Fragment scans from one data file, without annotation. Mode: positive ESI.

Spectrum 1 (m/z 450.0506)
• 313.0312:100
• 159.0054:100
• 450.0501:70
• 314.0345:31
• 295.0208:14
• 150.0114:9
• 237.9725:8
• 160.0088:8
• 186.8643:8
• 378.1925:8

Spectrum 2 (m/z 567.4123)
• 431.0361:100
• 295.0206:20
• 551.8669:12
• 504.3541:12
• 484.7219:11
• 206.0499:11
• 528.8682:10
• 377.3204:10
• 315.9941:10
• 296.3135:10

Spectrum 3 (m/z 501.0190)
• 501.0182:100
• 365.0028:52
• 350.9872:26
• 214.9716:11
• 366.0055:7
• 320.9625:7
• 174.2171:7
• 206.0870:6
• 144.9670:6
• 346.0199:6

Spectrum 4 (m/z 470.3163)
• 335.0132:100
• 470.3162:57
• 198.9979:56
• 197.9900:14
• 345.1252:4
• 334.0055:4
• 219.2759:4
• 435.9045:4
• 277.8041:4
• 402.3854:4

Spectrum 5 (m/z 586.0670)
• 159.0055:100
• 449.0468:48
• 313.0315:27
• 104.1077:13
• 450.0505:12
• 295.0206:10
• 491.1481:9
• 353.3972:8
• 451.2473:8
• 342.0710:8

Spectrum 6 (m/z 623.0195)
• 623.0184:100
• 350.9870:56
• 487.0028:40
• 238.1334:8
• 436.0055:7
• 612.6791:7
• 320.8314:6
• 334.2000:6
• 563.0315:6
• 345.8125:6

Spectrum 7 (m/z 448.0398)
• 159.0056:100
• 176.0082:50
• 312.0236:35
• 313.0312:31
• 295.0208:9
• 448.0393:9
• 177.0159:7
• 389.3250:6
• 166.9251:6
• 108.8741:6

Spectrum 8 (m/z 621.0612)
• 621.0604:100
• 485.0438:22
• 335.0131:18
• 471.0285:9
• 349.0290:7
• 238.1492:7
• 292.1060:6
• 479.9486:5
• 599.1248:5
• 547.1283:5

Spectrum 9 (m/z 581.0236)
• 431.0364:100
• 445.0522:41
• 469.4273:28
• 255.1867:28
• 174.0454:28
• 360.3299:27
• 491.1828:26
• 262.2017:26
• 422.3783:26
• 533.2559:26

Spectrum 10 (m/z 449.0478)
• 159.0056:100
• 313.0316:49
• 449.0469:31
• 177.0159:9
• 252.9288:7
• 414.8300:7
• 293.2627:6
• 394.1788:6
• 335.0691:6
• 270.9083:6

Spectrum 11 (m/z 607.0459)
• 335.0133:100
• 607.0453:95
• 471.0291:85
• 198.9979:29
• 470.0210:8
• 238.2630:6
• 491.1511:6
• 336.0167:6
• 170.0379:5
• 479.7576:5

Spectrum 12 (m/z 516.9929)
• 457.2313:100
• 104.1077:69
• 146.9821:14
• 431.7723:14
• 217.9799:13
• 404.3140:13
• 135.0363:13
• 379.7070:12
• 288.1379:12
• 160.0544:11

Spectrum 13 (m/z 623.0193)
• 623.0190:100
• 350.9872:77
• 487.0028:59
• 238.1530:9
• 578.6082:8
• 292.0773:7
• 350.2006:7
• 278.1959:7
• 296.9946:7
• 536.1445:7

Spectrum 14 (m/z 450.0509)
• 159.0055:100
• 313.0314:41
• 295.0209:22
• 450.0503:9
• 177.0160:8
• 314.0346:5
• 359.1547:5
• 126.1103:5
• 388.1600:5
• 112.8441:5

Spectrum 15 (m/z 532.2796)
• 532.2791:100
• 104.1078:29
• 473.2059:21
• 219.9718:6
• 473.2265:6
• 491.1518:4
• 321.1017:4
• 330.2635:4
• 349.9425:4
• 491.1711:4

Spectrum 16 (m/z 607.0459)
• 335.0133:100
• 471.0291:76
• 198.9978:48
• 607.0449:45
• 238.2750:8
• 197.9901:5
• 464.2315:5
• 586.8243:5
• 123.9898:5
• 337.8514:5

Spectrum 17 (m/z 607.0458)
• 607.0450:100
• 335.0131:46
• 471.0289:45
• 198.9978:34
• 238.2620:9
• 213.9921:8
• 439.8241:7
• 338.2694:7
• 585.6237:7
• 107.0662:7

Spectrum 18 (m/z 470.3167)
• 335.0132:100
• 470.3159:82
• 198.9977:40
• 334.0052:7
• 197.9899:7
• 239.8674:5
• 388.8352:5
• 307.0153:5
• 396.0190:4
• 299.0630:4

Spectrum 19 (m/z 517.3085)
• 517.3079:100
• 457.2310:87
• 104.1076:75
• 146.9820:50
• 459.2470:38
• 458.2351:21
• 467.0449:13
• 376.0578:12
• 184.1139:11
• 350.0884:11

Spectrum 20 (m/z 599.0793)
• 599.0783:100
• 463.0627:32
• 449.0467:21
• 327.0471:11
• 491.1587:7
• 159.0053:7
• 173.0210:7
• 225.7443:6
• 401.0769:6
• 589.4906:6

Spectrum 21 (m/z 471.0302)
• 335.0132:100
• 198.9978:34
• 471.0289:34
• 197.9899:4
• 431.0164:4
• 336.0165:3
• 397.6558:3
• 338.1106:3
• 364.4422:3
• 288.1557:3

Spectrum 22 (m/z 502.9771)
• 366.9609:100
• 502.9769:69
• 230.9456:41
• 340.2042:7
• 487.7950:6
• 319.3097:6
• 314.9727:6
• 206.9700:6
• 215.1415:6
• 305.3077:6

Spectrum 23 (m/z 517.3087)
• 104.1077:100
• 457.2315:90
• 517.3082:49
• 380.9766:31
• 146.9821:23
• 458.2348:22
• 459.2469:11
• 366.9611:9
• 311.2576:9
• 184.0734:9

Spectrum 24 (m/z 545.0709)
• 485.2629:100
• 273.0390:51
• 104.1077:37
• 545.0696:32
• 409.0546:31
• 146.9821:16
• 486.2658:15
• 517.6942:9
• 519.4514:9
• 173.0822:8

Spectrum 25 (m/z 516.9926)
• 457.2314:100
• 104.1077:81
• 146.9821:52
• 311.2576:37
• 380.9763:7
• 230.9455:7
• 333.2398:7
• 412.1549:7
• 463.1916:7
• 117.9468:7

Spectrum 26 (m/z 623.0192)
• 623.0187:100
• 487.0027:78
• 350.9872:41
• 238.1496:9
• 393.4591:6
• 238.2511:6
• 444.0700:5
• 374.8614:5
• 277.9211:5
• 486.1603:5

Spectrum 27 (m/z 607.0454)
• 335.0132:100
• 471.0288:46
• 607.0452:38
• 198.9978:33
• 470.0204:4
• 420.1762:4
• 436.8693:4
• 570.3640:4
• 367.3534:4
• 197.9900:3

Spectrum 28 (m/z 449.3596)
• 159.0055:100
• 313.0315:39
• 449.3589:34
• 295.6742:7
• 387.8340:6
• 207.0462:6
• 350.9632:6
• 387.2606:6
• 431.3720:6
• 248.1639:6

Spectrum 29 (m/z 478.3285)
• 478.3281:100
• 206.0553:10
• 386.0547:4
• 104.1077:3
• 146.9821:3
• 284.2704:3
• 415.7287:3
• 302.1430:2
• 300.3479:2
• 378.0635:2

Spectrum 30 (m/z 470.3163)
• 470.3158:100
• 335.0131:79
• 334.0056:8
• 198.9976:7
• 420.7988:6
• 329.0876:5
• 343.9329:5
• 327.7756:5
• 352.1447:5
• 331.9801:5

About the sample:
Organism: Bathymodiolus puteoserpentis
Preparation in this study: Cryosections of mussel gill tissue, DHB matrix, AP-MALDI imaging in positive mode with MS/MS at different collision energies on a high-resolution Orbitrap instrument.
Method: AP-MALDI imaging, DHB matrix, positive mode
Dataset: MetaboLights MTBLS805 - GNPS Spatial metabolomics of in situ, host-microbe interactions (On-tissue MALDI imaging MS/MS assay)
Repository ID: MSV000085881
